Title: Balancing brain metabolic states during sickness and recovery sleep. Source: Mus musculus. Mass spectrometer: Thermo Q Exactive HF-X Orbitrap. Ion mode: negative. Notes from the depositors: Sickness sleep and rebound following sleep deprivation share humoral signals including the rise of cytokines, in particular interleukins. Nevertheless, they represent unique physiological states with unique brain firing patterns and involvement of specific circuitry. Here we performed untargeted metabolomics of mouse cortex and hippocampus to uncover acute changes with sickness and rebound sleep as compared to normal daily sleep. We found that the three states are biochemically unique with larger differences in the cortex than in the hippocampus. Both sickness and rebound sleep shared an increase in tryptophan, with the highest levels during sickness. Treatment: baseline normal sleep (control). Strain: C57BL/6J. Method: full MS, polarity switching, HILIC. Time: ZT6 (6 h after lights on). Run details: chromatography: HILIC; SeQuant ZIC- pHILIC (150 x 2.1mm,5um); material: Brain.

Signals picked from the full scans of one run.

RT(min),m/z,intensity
0.20,166.9935,9.8e5
0.24,106.0409,3.5e6
0.24,120.0566,2.8e5
0.24,145.0519,2.0e5
0.24,186.0784,1.4e5
0.26,255.2328,3.1e6
0.26,116.9284,3.0e6
0.26,112.9855,8.5e5
0.26,107.0362,4.9e5
0.26,123.0215,4.6e5
0.32,93.0345,4.0e6
0.32,135.9449,1.1e6
0.41,109.0405,9.9e5
0.41,107.0362,8.1e5
0.41,123.0215,4.7e5
0.41,132.0565,4.7e5
0.41,121.0518,3.9e5
0.41,163.0623,3.7e5
0.41,148.0515,3.4e5
0.41,133.0518,3.1e5
0.41,120.0566,3.0e5
0.41,134.0358,3.0e5
0.41,150.0671,2.6e5
0.41,105.0457,2.1e5
0.41,175.0623,1.9e5
0.43,106.0409,3.4e6
0.43,83.0250,7.7e5
0.43,91.0300,4.6e5
0.43,136.0514,3.5e5
0.43,82.0410,3.1e5
0.43,124.0514,2.7e5
0.43,110.0358,2.3e5
0.43,81.0457,1.8e5
0.43,147.0674,1.8e5
0.43,97.0406,1.5e5
0.45,93.0345,4.1e6
0.45,138.0195,3.9e6
0.45,87.0450,3.7e6
0.45,135.9449,1.2e6
0.45,84.0090,1.2e6
0.45,166.9935,1.0e6
0.47,143.1076,3.6e6
0.47,122.0358,2.3e5
0.47,118.0409,1.9e5
0.49,85.0294,8.2e5
0.53,96.9599,3.0e5
0.55,116.9284,2.4e6
0.55,93.0012,8.4e5
0.56,166.9935,9.8e5
0.58,87.0451,3.4e6
0.60,132.0566,5.0e5
0.60,136.0514,3.5e5
0.60,133.0518,2.6e5
0.60,107.0443,2.1e5
0.60,147.0675,1.9e5
0.60,186.0783,1.6e5
0.64,73.0294,2.4e6
0.68,84.0090,1.1e6
0.68,85.0294,8.2e5
0.70,255.2329,3.0e6
0.70,121.0518,2.8e5
0.74,76.9700,3.6e5
0.77,129.0920,2.6e6
0.79,138.0195,3.7e6
0.83,143.1076,3.5e6
0.83,73.0294,2.3e6
0.85,76.9700,4.0e5
0.87,89.0244,1.3e6
0.89,106.0409,2.5e6
0.91,123.0215,4.8e5
0.93,73.0294,2.3e6
0.93,96.9695,1.1e6
0.95,143.1076,3.7e6
0.95,138.0195,3.7e6
0.95,129.0920,2.7e6
1.04,109.0406,1.2e6
1.04,107.0362,1.1e6
1.04,132.0565,9.0e5
1.04,91.0300,7.7e5
1.04,145.0518,5.6e5
1.04,163.0622,5.4e5
1.04,148.0515,4.8e5
1.04,120.0566,4.6e5
1.04,136.0515,4.3e5
1.04,133.0518,4.1e5
1.04,121.0518,4.0e5
1.04,130.0409,3.5e5
1.04,105.0457,3.4e5
1.04,134.0359,3.4e5
1.04,147.0675,2.9e5
1.04,118.0409,2.8e5
1.04,122.0358,2.8e5
1.04,110.0358,2.7e5
1.04,157.0519,2.6e5
1.04,108.0202,2.1e5
1.04,131.0362,2.1e5
1.04,138.0671,2.1e5
1.04,177.0780,2.0e5
1.04,95.0249,2.0e5
1.04,175.0624,2.0e5
1.04,149.0467,1.9e5
1.04,107.0250,1.7e5
1.04,162.0672,1.7e5
1.04,189.0775,1.4e5
1.04,108.0566,1.4e5
1.04,161.0831,1.3e5
1.10,123.0215,4.2e5
1.12,73.0294,2.3e6
1.15,138.0195,3.6e6
1.15,137.9404,4.6e5
1.21,116.9284,1.7e6
1.21,91.0301,4.5e5
1.21,82.0410,4.1e5
1.21,473.2824,3.2e5
1.21,76.9880,1.7e5
1.21,159.0676,1.6e5
1.23,284.2674,4.0e6
1.23,138.0195,3.6e6
1.23,534.9843,9.6e5
1.23,506.9893,7.4e5
1.23,442.9932,5.4e5
1.23,107.0362,4.6e5
1.23,421.2264,3.2e5
1.25,339.1997,3.9e6
1.25,392.9765,1.6e6
1.25,293.1793,1.4e6
1.25,369.3007,9.0e5
1.25,511.2596,2.5e5
1.25,309.1745,2.5e5
1.25,307.1948,2.0e5
1.27,297.1527,2.6e6
1.27,513.2750,2.6e6
1.27,549.3200,6.8e5
1.27,691.2790,3.9e5
1.27,107.0443,1.9e5
1.27,147.0674,1.4e5
1.29,255.2393,5.3e5
1.29,255.2241,4.8e5
1.29,367.1594,2.5e5
1.31,87.0451,3.9e6
1.31,281.2486,3.5e6
1.31,467.3140,7.5e5
1.31,447.1342,6.6e5
1.31,303.2327,4.2e5
1.31,647.3332,2.6e5
1.31,536.2707,1.5e5
1.31,546.3199,1.4e5
1.32,135.9449,1.2e6
1.32,248.0799,9.8e5
1.32,241.2172,7.9e5
1.32,279.2329,4.3e5
1.32,267.2329,2.2e5
1.34,277.1808,3.3e6
1.34,227.2016,2.8e6
1.34,293.1755,9.6e5
1.34,271.2278,1.7e5
1.34,174.9565,1.4e5
1.38,697.2915,5.7e5
1.38,731.4049,5.5e5
1.38,309.1700,4.6e5
1.38,655.3608,3.3e5
1.40,711.4231,3.7e6
1.40,165.0407,2.3e6
1.40,77.2714,2.0e6
1.40,239.0595,1.4e6
1.40,77.2721,1.3e6
1.40,223.0282,1.3e6
1.40,693.4126,1.2e6
1.40,77.3829,8.5e5
1.40,313.0784,6.9e5
1.40,173.8585,6.3e5
1.40,77.3836,5.4e5
1.40,417.2393,5.1e5
1.40,297.0468,5.0e5
1.40,173.8608,4.9e5
1.40,367.3578,3.6e5
1.40,221.1546,3.4e5
1.40,224.0279,3.4e5
1.40,174.1094,2.8e5
1.40,717.4099,2.6e5
1.40,172.9577,2.2e5
1.42,286.2726,5.7e5
1.42,166.0403,2.7e5
1.44,269.2484,3.6e6
1.44,339.3266,1.8e6
1.44,727.4179,5.8e5
1.44,269.2123,4.7e5
1.44,149.0093,4.5e5
1.44,112.3272,3.2e5
1.44,240.0593,2.6e5
1.46,393.2775,3.9e6
1.46,485.2801,2.4e6
1.46,723.5957,1.8e6
1.46,284.2579,1.5e6
1.46,284.2745,1.3e6
1.46,107.0362,1.3e6
1.46,109.0405,1.2e6
1.46,403.3062,1.1e6
1.46,132.0565,1.0e6
1.46,255.1990,8.8e5
1.46,91.0300,8.6e5
1.46,131.0356,7.2e5
1.46,152.0351,6.2e5
1.46,150.0671,5.4e5
1.46,159.0667,4.5e5
1.46,270.2073,4.3e5
1.46,489.2602,3.5e5
1.46,599.3124,3.0e5
1.46,238.9788,3.0e5
1.46,112.3281,2.9e5
1.46,629.3221,2.9e5
1.46,147.0302,2.3e5
1.46,97.0406,1.8e5
1.47,116.9284,2.8e6
1.47,71.0677,2.0e6
1.47,71.0683,1.9e6
1.47,336.3271,1.6e6
1.47,298.2462,1.1e6
1.47,281.8808,1.1e6
1.47,93.0012,1.0e6
1.47,284.6577,9.7e5
1.47,297.2799,8.2e5
1.47,186.1134,7.5e5
1.47,104.8253,3.4e5
1.47,197.0218,3.0e5
1.47,163.0763,3.0e5
1.47,159.1025,2.1e5
1.49,143.1075,3.9e6
1.49,457.1865,1.2e6
1.49,97.0294,1.1e6
1.49,123.0215,1.0e6
1.49,83.0250,9.1e5
1.49,417.3218,8.4e5
1.49,371.2799,6.6e5
1.49,457.2261,5.2e5
1.49,385.1785,4.0e5
1.49,104.8244,3.6e5
1.49,433.2342,2.7e5
1.49,71.3190,2.4e5
1.51,297.2431,2.5e6
1.51,85.0294,1.8e6
1.51,395.2744,1.6e6
1.51,715.6098,1.6e6
1.51,70.5709,1.4e6
1.51,283.2466,1.4e6
1.51,771.5060,1.3e6
1.51,70.5716,1.3e6
1.51,329.2694,1.1e6
1.51,310.3113,6.2e5
1.51,373.2592,5.5e5
1.51,375.3114,4.8e5
1.51,200.1736,3.5e5
1.51,327.2728,3.5e5
1.51,315.2733,3.3e5
1.51,695.5651,3.2e5
1.51,418.3172,3.1e5
1.51,109.0293,2.6e5
1.51,71.3185,2.5e5
1.53,283.2277,3.9e6
1.53,344.2804,1.6e6
1.53,205.1596,9.6e5
1.53,299.2584,9.5e5
1.53,284.3076,9.5e5
1.53,326.2699,8.9e5
1.53,189.0919,8.2e5
1.53,722.5992,7.3e5
1.53,395.2436,5.9e5
1.53,268.2283,5.0e5
1.53,310.2384,5.0e5
1.53,512.2990,4.0e5
1.53,213.1859,3.8e5
1.53,191.0712,3.7e5
1.53,114.9359,2.7e5
1.53,70.8213,2.5e5
1.53,131.0712,2.3e5
1.53,70.8215,2.2e5
1.55,280.2649,1.4e6
1.55,145.0504,1.2e6
1.55,283.2967,8.7e5
1.55,183.0813,4.3e5
1.55,458.1902,3.9e5
1.55,373.2956,3.7e5
1.55,213.0919,3.6e5
1.55,113.0243,3.5e5
1.55,166.0510,3.0e5
1.55,404.3093,2.8e5
1.55,254.2528,2.8e5
1.55,279.1196,2.7e5
1.57,93.0344,4.0e6
1.57,138.0195,3.7e6
1.57,242.1761,2.4e6
1.57,298.2746,2.0e6
1.57,314.2697,1.6e6
1.57,312.2542,9.9e5
1.57,219.1025,9.4e5
1.57,282.2435,8.4e5
1.57,127.0399,4.5e5
1.57,330.2649,2.7e5
1.57,115.0035,2.6e5
1.58,268.2643,4.7e5
1.58,185.0277,3.6e5
1.58,212.1655,3.2e5
1.58,482.2156,3.1e5
1.58,294.2437,2.9e5
1.58,155.1076,2.6e5
1.60,283.3521,6.5e5
1.60,284.2799,3.8e5
1.60,226.1811,3.5e5
1.60,449.1736,2.6e5
1.60,227.1287,2.0e5
1.62,163.1127,3.9e5
1.62,283.1790,3.7e5
1.62,226.2175,2.7e5
1.62,478.2936,2.5e5
1.64,129.0919,3.0e6
1.64,112.9854,2.0e6
1.64,107.0362,1.7e6
1.64,109.0405,8.6e5
1.64,163.0623,5.5e5
1.64,155.0712,3.2e5
1.64,199.0974,2.7e5
1.64,283.3201,2.3e5
1.64,139.0762,1.6e5
1.64,167.0369,1.5e5
1.64,401.3270,1.4e5
1.66,282.2898,5.5e5
1.66,286.2740,4.7e5
1.66,207.0119,2.3e5
1.66,111.0450,2.1e5
1.66,260.1289,1.8e5
1.68,283.2357,7.1e5
1.68,284.2599,4.5e5
1.68,228.1603,4.0e5
1.68,98.9667,2.3e5
1.68,211.1338,1.8e5
1.68,340.3299,1.5e5
1.68,201.0920,1.5e5
1.70,310.1789,3.9e5
1.70,261.1497,2.6e5
1.70,241.0721,1.6e5
1.71,143.1076,3.8e6
1.71,300.1814,3.1e6
1.71,149.0606,3.4e5
1.71,341.0193,2.8e5
1.71,177.0919,2.8e5
1.71,199.0070,2.8e5
1.71,99.0087,2.7e5
1.71,125.0970,1.9e5
1.71,307.1660,1.8e5
1.71,185.0568,1.7e5
1.73,207.1025,4.1e5
1.73,213.9637,3.3e5
1.73,397.1979,1.5e5
1.75,254.1162,2.4e6
1.75,252.1005,4.2e5
1.75,418.2445,4.2e5
1.75,113.0607,3.6e5
1.75,403.0199,3.1e5
1.75,238.1085,1.7e5
1.77,129.0920,2.7e6
1.77,151.0399,8.9e5
1.77,154.0872,7.7e5
1.77,159.0845,2.2e5
1.77,114.9361,2.0e5
1.77,248.5814,1.5e5
1.79,135.0451,1.1e6
1.79,236.1056,9.6e5
1.79,238.1277,8.1e5
1.79,297.1343,3.3e5
1.79,245.1029,1.3e5
1.81,91.0301,4.0e6
1.81,264.1369,3.6e6
1.81,85.0295,3.3e6
1.81,190.1448,3.1e6
1.81,124.0516,3.0e6
1.81,118.0411,3.0e6
1.81,120.0567,2.8e6
1.81,83.0251,2.7e6
1.81,171.0671,2.7e6
1.81,123.0563,2.6e6
1.81,150.0672,2.6e6
1.81,92.0254,2.5e6
1.81,161.0466,2.2e6
1.81,110.0359,2.0e6
1.81,89.0243,2.0e6
1.81,108.0204,1.9e6
1.81,82.0411,1.7e6
1.81,173.0464,1.7e6
1.81,135.0675,1.6e6
1.81,187.0622,1.5e6
1.81,152.0461,1.5e6
1.81,138.0672,1.4e6
1.81,137.0356,1.4e6
1.81,173.0829,1.4e6
1.81,111.0200,1.3e6
1.81,179.0572,1.3e6
1.81,147.0302,1.1e6
1.81,135.0312,1.1e6
1.81,97.0407,9.1e5
1.81,111.0563,8.6e5
